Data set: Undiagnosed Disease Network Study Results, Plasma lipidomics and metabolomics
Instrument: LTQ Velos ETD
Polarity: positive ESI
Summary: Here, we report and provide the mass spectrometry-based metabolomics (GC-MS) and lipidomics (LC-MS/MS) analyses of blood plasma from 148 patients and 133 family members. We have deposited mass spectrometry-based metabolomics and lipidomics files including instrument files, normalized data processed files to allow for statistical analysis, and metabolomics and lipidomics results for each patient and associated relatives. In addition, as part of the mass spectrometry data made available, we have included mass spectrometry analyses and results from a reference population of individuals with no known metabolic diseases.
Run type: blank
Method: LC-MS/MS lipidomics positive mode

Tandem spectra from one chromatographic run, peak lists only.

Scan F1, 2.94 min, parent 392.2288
>30%: 113.0362,357.1774,374.4044,375.2223,392.2307
5-30%: 97.0478,99.1214,101.0810,111.1490,115.1050,123.1566,125.1270,127.1019,141.0949,149.1152,157.0876,167.0242,171.1384,262.2487,329.3807,332.2812,347.2787

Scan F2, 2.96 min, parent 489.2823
>30%: 471.2534,472.2708,480.8822
5-30%: 283.2455,299.1355,329.3242,331.3025,341.1001,357.2413,359.3483,389.3640,391.1943,401.2102,426.3049,429.1515,431.2953,443.1615,444.3646,445.2178,453.2362,454.3040,457.2249

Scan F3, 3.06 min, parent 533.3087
>30%: 473.2243,515.1971,516.3159,524.8132,533.3152
5-30%: 123.0206,329.2342,343.2054,361.1992,403.1528,413.1411,419.2794,421.3628,435.2029,445.2561,457.3318,459.3505,470.2265,475.2140,489.3205,497.3360,498.2389

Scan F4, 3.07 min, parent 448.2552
>30%: 318.2469,413.1625,431.2921
5-30%: 97.0439,99.0556,109.0456,111.1370,113.0443,115.0992,123.0843,137.1377,141.0681,157.0590,169.0280,187.1008,204.0636,371.2786,381.2792,385.2191,403.2300,430.3362,448.2571

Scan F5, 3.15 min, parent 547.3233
>30%: 417.2469,487.1087,512.2755,529.3441,530.2733
5-30%: 341.1846,345.2695,373.0605,403.2930,415.4172,433.3585,443.3008,449.1018,459.2709,471.2580,473.4383,489.1945,500.5912,503.3221,515.1809,528.4939,538.6270

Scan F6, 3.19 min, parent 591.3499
>30%: 461.2334,531.1837,573.2054,574.4017
5-30%: 255.1253,269.0859,289.1790,377.2343,401.3074,403.4027,459.1790,471.3522,477.1469,493.2110,503.2353,515.2958,517.3218,528.3151,533.3221,545.3714,547.2056,556.3368

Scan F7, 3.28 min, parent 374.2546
>30%: 86.0725,146.0918,357.1702
5-30%: 113.0731,169.1196,297.1317,311.1605,329.1246,339.0703,356.3510
<5%: 97.0824,99.0806,123.0239,127.1599,147.1112,153.1948,167.1266,170.9586,193.0569,255.1535,302.2816,323.1937

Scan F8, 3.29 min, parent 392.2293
>30%: 357.2394,374.2842,375.1559
5-30%: 97.0537,99.0448,101.1404,111.1216,113.0550,115.0804,123.1360,125.0450,141.1843,148.9709,157.1184,169.0698,171.1313,187.1332,262.2402,329.2656,341.2424,356.3439,373.2794

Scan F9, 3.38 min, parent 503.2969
>30%: 485.2248,486.3195
5-30%: 253.0769,281.2035,299.0367,303.2067,313.1618,371.2357,373.2692,383.1534,405.0875,415.2537,427.3144,429.1806,440.4226,441.1643,443.0541,445.2211,457.2231,459.2361,468.2849,494.8091

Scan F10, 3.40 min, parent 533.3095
>30%: 403.2966,473.3147,475.2765,498.4118,515.2582,516.2965,524.8960
5-30%: 253.1441,255.0319,329.2910,387.2773,419.3611,435.1203,445.4194,457.3445,459.3983,470.3424,487.1386,489.3620,497.5133,521.9983,527.5059

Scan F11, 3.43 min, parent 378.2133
>30%: 97.0379,99.0837,115.0254,123.1376,157.0033,343.0956,360.1070,361.1112
5-30%: 95.0827,101.1273,111.0688,113.0517,125.1640,137.0617,141.0449,142.1570,248.2038,257.0287,290.0961,318.2839,327.1348,342.1278

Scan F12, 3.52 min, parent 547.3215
>30%: 417.3120,487.1908,512.2814,528.6597,529.4341,530.3315
5-30%: 123.1212,343.2196,355.0825,403.3091,431.1964,441.2533,449.2194,459.2982,470.2930,471.4435,489.3004,501.3807,503.3387,511.2363,538.1766,538.9211
